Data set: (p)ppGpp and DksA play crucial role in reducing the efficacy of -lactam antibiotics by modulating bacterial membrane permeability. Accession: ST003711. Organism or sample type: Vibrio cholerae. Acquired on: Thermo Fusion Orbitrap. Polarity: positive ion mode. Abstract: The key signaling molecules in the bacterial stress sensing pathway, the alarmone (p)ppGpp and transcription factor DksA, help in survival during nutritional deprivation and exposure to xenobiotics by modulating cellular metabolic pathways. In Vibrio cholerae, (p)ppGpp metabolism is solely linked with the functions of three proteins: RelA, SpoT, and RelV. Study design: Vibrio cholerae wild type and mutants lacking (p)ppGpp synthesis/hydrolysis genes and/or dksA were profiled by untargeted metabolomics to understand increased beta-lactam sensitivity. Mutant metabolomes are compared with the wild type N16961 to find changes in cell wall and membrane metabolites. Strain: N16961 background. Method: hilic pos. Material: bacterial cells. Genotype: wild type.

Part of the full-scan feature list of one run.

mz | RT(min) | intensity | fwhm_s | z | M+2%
263.2492 | 20.89 | 6.0e3 | 76 | - | -
182.1904 | 20.92 | 1.6e4 | 18 | - | -
212.1183 | 20.92 | 1.1e4 | 28 | - | -
95.0605 | 20.92 | 6.5e3 | 37 | - | -
215.2231 | 20.94 | 3.7e4 | 163 | - | -
200.1839 | 20.94 | 7.2e3 | 96 | - | -
127.0867 | 20.94 | 6.5e3 | 28 | - | -
424.6968 | 20.94 | 6.1e3 | 16 | - | -
206.1540 | 20.97 | 1.0e4 | 32 | - | -
136.1122 | 20.97 | 6.5e3 | 57 | - | -
185.1649 | 21.00 | 2.3e4 | 30 | - | -
394.3469 | 21.00 | 6.7e3 | 32 | - | -
448.6186 | 21.00 | 6.3e3 | 59 | - | -
663.4347 | 21.03 | 7.4e3 | 53 | - | -
717.3986 | 21.03 | 6.6e3 | 23 | - | -
413.2171 | 21.06 | 6.7e3 | 32 | - | -
138.9195 | 21.06 | 6.4e3 | 20 | - | -
354.2258 | 21.09 | 7.1e3 | 27 | - | -
721.3931 | 21.09 | 6.6e3 | 98 | - | -
212.1758 | 21.12 | 2.6e4 | 43 | - | -
155.1543 | 21.12 | 1.2e4 | 28 | - | -
192.1747 | 21.12 | 1.0e4 | 43 | - | -
567.5364 | 21.18 | 7.9e3 | 112 | - | -
674.4062 | 21.18 | 6.9e3 | 23 | - | -
191.1179 | 21.18 | 6.3e3 | 39 | - | -
680.3975 | 21.18 | 6.3e3 | 62 | - | -
434.3127 | 21.21 | 8.3e3 | 37 | - | -
407.6918 | 21.21 | 6.7e3 | 16 | - | -
719.3958 | 21.24 | 7.3e3 | 139 | - | -
703.4217 | 21.24 | 7.1e3 | 25 | - | -
323.2987 | 21.24 | 6.3e3 | 28 | - | -
502.2437 | 21.24 | 6.1e3 | 25 | - | -
629.4895 | 21.27 | 8.9e3 | 115 | - | -
145.1336 | 21.27 | 6.4e3 | 34 | - | -
246.1601 | 21.30 | 9.0e3 | 25 | - | -
192.1383 | 21.33 | 2.0e4 | 36 | - | -
436.2542 | 21.33 | 7.0e3 | 46 | - | -
464.6613 | 21.33 | 6.8e3 | 64 | - | -
198.1601 | 21.36 | 9.9e3 | 69 | - | -
248.1856 | 21.36 | 6.3e3 | 32 | - | -
